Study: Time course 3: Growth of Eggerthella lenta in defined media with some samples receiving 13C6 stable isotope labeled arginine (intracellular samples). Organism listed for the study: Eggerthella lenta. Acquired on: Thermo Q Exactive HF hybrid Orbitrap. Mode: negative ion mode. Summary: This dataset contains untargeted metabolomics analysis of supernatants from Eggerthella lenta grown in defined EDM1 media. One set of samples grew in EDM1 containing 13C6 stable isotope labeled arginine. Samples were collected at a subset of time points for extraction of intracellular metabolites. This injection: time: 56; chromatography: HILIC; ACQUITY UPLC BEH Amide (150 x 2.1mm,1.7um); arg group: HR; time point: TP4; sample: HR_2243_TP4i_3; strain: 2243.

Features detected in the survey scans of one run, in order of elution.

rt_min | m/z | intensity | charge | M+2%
4.53 | 135.0507 | 2.7e4 | - | -
4.53 | 219.9187 | 2.0e4 | - | -
4.53 | 207.8370 | 1.6e4 | - | -
4.55 | 195.9061 | 1.0e5 | - | -
4.55 | 190.9774 | 2.8e4 | - | -
4.55 | 267.8746 | 2.6e4 | - | -
4.55 | 214.8682 | 1.9e4 | - | -
4.55 | 324.8469 | 1.7e4 | - | -
4.55 | 241.9691 | 1.5e4 | - | -
4.55 | 179.1053 | 1.4e4 | - | -
4.56 | 242.8999 | 2.4e4 | - | -
4.56 | 127.0765 | 2.0e4 | - | -
4.56 | 252.9165 | 1.9e4 | - | -
4.56 | 241.9149 | 1.5e4 | - | -
4.56 | 91.9213 | 1.4e4 | - | -
4.57 | 171.0664 | 1.4e5 | 1 | -
4.57 | 326.0370 | 2.6e4 | - | -
4.57 | 212.0635 | 1.5e4 | - | -
4.58 | 161.8847 | 2.6e4 | - | -
4.58 | 219.9301 | 1.4e4 | - | -
4.59 | 366.8576 | 4.3e4 | - | -
4.61 | 184.8899 | 1.7e4 | - | -
4.61 | 354.0320 | 1.7e4 | - | -
4.61 | 100.9049 | 1.5e4 | - | -
4.62 | 188.8878 | 2.0e4 | - | -
4.62 | 150.9163 | 1.5e4 | - | -
4.62 | 114.9899 | 1.4e4 | - | -
4.63 | 85.9997 | 1.0e5 | - | -
4.63 | 235.0825 | 1.0e5 | - | -
4.63 | 298.0782 | 4.4e4 | - | -
4.63 | 190.8886 | 2.5e4 | - | -
4.63 | 146.9417 | 1.4e4 | - | -
4.64 | 187.8888 | 1.8e4 | - | -
4.64 | 145.0143 | 1.6e4 | - | -
4.66 | 292.8965 | 6.5e4 | - | -
4.66 | 192.9328 | 1.9e4 | - | -
4.67 | 92.9291 | 4.0e4 | - | -
4.67 | 199.0284 | 1.8e4 | - | -
4.67 | 108.9357 | 1.7e4 | - | -
4.68 | 98.9492 | 4.2e4 | - | -
4.68 | 101.0245 | 1.4e4 | - | -
4.70 | 212.0206 | 2.2e4 | - | -
4.70 | 185.8960 | 1.8e4 | - | -
4.71 | 185.0127 | 3.5e4 | - | -
4.71 | 190.9180 | 1.8e4 | - | -
4.71 | 148.9428 | 1.6e4 | - | -
4.71 | 100.9049 | 1.5e4 | - | -
4.72 | 103.9202 | 4.2e4 | - | -
4.72 | 228.9047 | 3.4e4 | - | -
4.72 | 218.8764 | 2.9e4 | - | -
4.72 | 155.8742 | 2.3e4 | - | -
4.72 | 146.9047 | 2.1e4 | - | -
4.72 | 203.9370 | 1.6e4 | - | -
4.72 | 95.0252 | 1.5e4 | - | -
4.73 | 186.8977 | 7.9e4 | - | -
4.73 | 140.9861 | 6.1e4 | - | -
4.73 | 190.9249 | 4.5e4 | - | -
4.73 | 187.8575 | 3.2e4 | - | -
4.74 | 245.8950 | 1.4e5 | - | -
4.74 | 240.9024 | 1.1e5 | - | -
4.74 | 239.9037 | 1.0e5 | - | -
4.74 | 122.8941 | 7.0e4 | - | -
4.74 | 170.8842 | 6.7e4 | - | -
4.74 | 180.9191 | 3.3e4 | - | -
4.74 | 353.8491 | 3.2e4 | - | -
4.74 | 335.8623 | 2.2e4 | - | -
4.74 | 223.9122 | 2.0e4 | - | -
4.74 | 203.9320 | 1.5e4 | - | -
4.75 | 212.1300 | 2.0e4 | - | -
4.75 | 122.0248 | 1.7e4 | - | -
4.75 | 136.8944 | 1.5e4 | - | -
4.77 | 91.0203 | 5.1e4 | - | -
4.77 | 61.9976 | 3.7e4 | - | -
4.77 | 182.9195 | 2.8e4 | - | -
4.77 | 113.0086 | 2.6e4 | - | -
4.77 | 187.9100 | 2.3e4 | - | -
4.77 | 355.8500 | 1.8e4 | - | -
4.77 | 82.9542 | 1.4e4 | - | -
4.79 | 116.0718 | 1.3e5 | - | -
4.79 | 279.0392 | 4.0e4 | - | -
4.79 | 281.0459 | 1.6e4 | - | -
4.81 | 308.0650 | 1.5e5 | 1 | 9
4.81 | 243.0624 | 1.5e5 | - | -
4.81 | 244.0658 | 1.3e5 | - | -
4.81 | 289.0681 | 1.2e5 | - | -
4.81 | 290.0715 | 1.2e5 | - | -
4.81 | 245.0692 | 6.5e4 | - | -
4.81 | 291.0749 | 5.3e4 | 1 | -
4.81 | 358.0592 | 4.1e4 | - | -
4.81 | 357.0557 | 3.9e4 | - | -
4.81 | 280.0425 | 3.9e4 | - | -
4.81 | 188.8948 | 2.6e4 | - | -
4.81 | 247.8926 | 2.3e4 | - | -
4.81 | 246.0726 | 2.0e4 | - | -
4.81 | 359.0624 | 1.9e4 | - | -
4.81 | 281.0366 | 1.9e4 | - | -
4.81 | 348.8595 | 1.8e4 | - | -
4.81 | 260.9164 | 1.5e4 | - | -
4.81 | 157.8720 | 1.4e4 | - | -
4.82 | 207.9311 | 4.4e4 | - | -
4.82 | 135.0314 | 3.5e4 | - | -
4.82 | 275.9062 | 3.3e4 | - | -
4.82 | 144.0455 | 3.3e4 | - | -
4.82 | 209.9191 | 3.0e4 | - | -
4.82 | 385.8455 | 2.3e4 | - | -
4.82 | 187.9290 | 2.0e4 | - | -
4.82 | 341.8361 | 2.0e4 | - | -
4.82 | 200.0931 | 1.4e4 | - | -
4.83 | 145.9418 | 1.2e5 | - | -
4.83 | 213.8835 | 8.3e4 | - | -
4.83 | 307.8563 | 4.7e4 | - | -
4.83 | 147.9392 | 3.7e4 | - | -
4.83 | 100.9535 | 1.9e4 | - | -
4.83 | 102.9336 | 1.7e4 | - | -
4.83 | 163.9137 | 1.5e4 | - | -
4.84 | 226.9093 | 8.1e4 | - | -
4.84 | 140.9861 | 6.2e4 | - | -
4.84 | 159.8869 | 4.2e4 | - | -
4.84 | 313.0989 | 4.2e4 | - | -
4.84 | 222.9136 | 1.9e4 | - | -
4.84 | 340.8550 | 1.7e4 | - | -
4.84 | 329.0854 | 1.7e4 | - | -
4.84 | 285.1264 | 1.5e4 | - | -
4.86 | 312.0952 | 5.4e4 | - | -
4.86 | 61.9795 | 4.4e4 | - | -
4.86 | 190.8817 | 2.8e4 | - | -
4.86 | 214.8238 | 2.8e4 | - | -
4.86 | 314.1020 | 2.4e4 | - | -
4.86 | 187.8123 | 2.3e4 | - | -
4.86 | 146.9061 | 2.2e4 | - | -
4.87 | 337.8619 | 1.7e4 | - | -
4.88 | 390.8381 | 1.5e4 | - | -
4.88 | 415.3184 | 1.5e4 | - | -
4.88 | 359.1253 | 1.4e4 | - | -
4.92 | 129.9758 | 4.5e4 | - | -
4.92 | 190.9763 | 2.9e4 | - | -
4.93 | 111.0201 | 1.7e5 | 1 | -
4.93 | 144.9434 | 1.1e5 | - | -
4.93 | 275.8800 | 3.7e4 | - | -
4.93 | 146.9718 | 2.5e4 | - | -
4.93 | 146.9414 | 2.3e4 | - | -
4.93 | 403.8318 | 2.2e4 | - | -
4.93 | 164.0355 | 1.4e4 | - | -
4.94 | 336.8590 | 1.4e5 | - | -
4.94 | 163.9289 | 5.6e4 | - | -
4.94 | 338.8593 | 4.6e4 | - | -
4.94 | 349.8676 | 3.8e4 | - | -
4.94 | 147.9420 | 3.6e4 | - | -
4.94 | 61.9798 | 3.0e4 | - | -
4.94 | 334.8640 | 2.2e4 | - | -
4.94 | 146.9076 | 1.9e4 | - | -
4.94 | 263.9200 | 1.9e4 | - | -
4.94 | 191.9796 | 1.7e4 | - | -
4.94 | 196.9219 | 1.4e4 | - | -
4.94 | 118.0299 | 1.4e4 | - | -
4.95 | 140.9861 | 5.3e4 | - | -
4.95 | 183.8981 | 2.8e4 | - | -
4.95 | 343.8204 | 1.7e4 | - | -
4.99 | 191.9285 | 2.9e4 | - | -
4.99 | 352.8532 | 1.4e4 | - | -
5.00 | 145.0255 | 2.1e4 | - | -
5.00 | 206.9219 | 2.1e4 | - | -
5.01 | 387.2871 | 2.6e4 | - | -
5.01 | 146.9715 | 2.5e4 | - | -
5.01 | 482.7901 | 1.7e4 | - | -
5.03 | 388.8420 | 3.5e4 | - | -
5.03 | 166.8918 | 1.6e4 | - | -
5.03 | 143.0544 | 1.4e4 | - | -
5.04 | 140.9861 | 6.6e4 | - | -
5.04 | 190.8794 | 2.9e4 | - | -
5.04 | 217.8780 | 2.7e4 | - | -
5.05 | 61.0102 | 1.6e4 | - | -
5.06 | 91.0000 | 1.9e4 | - | -
5.06 | 207.8370 | 1.8e4 | - | -
5.06 | 104.9281 | 1.7e4 | - | -
5.06 | 125.8991 | 1.5e4 | - | -
5.08 | 90.9877 | 5.5e4 | - | -
5.08 | 187.8137 | 3.4e4 | - | -
5.08 | 248.9339 | 2.5e4 | - | -
5.08 | 155.8971 | 2.3e4 | - | -
5.08 | 162.0232 | 1.6e4 | - | -
5.09 | 118.0510 | 1.7e5 | - | -
5.09 | 199.8870 | 9.3e4 | - | -
5.09 | 75.0088 | 8.8e4 | - | -
5.09 | 153.9001 | 7.6e4 | - | -
5.09 | 215.8808 | 6.5e4 | - | -
5.09 | 219.8456 | 4.3e4 | - | -
5.09 | 112.9885 | 2.6e4 | - | -
5.09 | 282.9146 | 2.5e4 | - | -
5.09 | 176.9492 | 2.4e4 | - | -
5.09 | 255.8957 | 2.3e4 | - | -
5.09 | 205.8400 | 2.2e4 | - | -
5.09 | 101.9520 | 1.9e4 | - | -
5.09 | 194.1035 | 1.6e4 | - | -
5.09 | 190.9383 | 1.6e4 | - | -
5.09 | 179.1247 | 1.5e4 | - | -
5.09 | 210.9296 | 1.4e4 | - | -
5.10 | 130.0510 | 1.7e5 | - | -
5.10 | 267.8482 | 4.8e4 | - | -
5.10 | 285.9088 | 4.7e4 | - | -
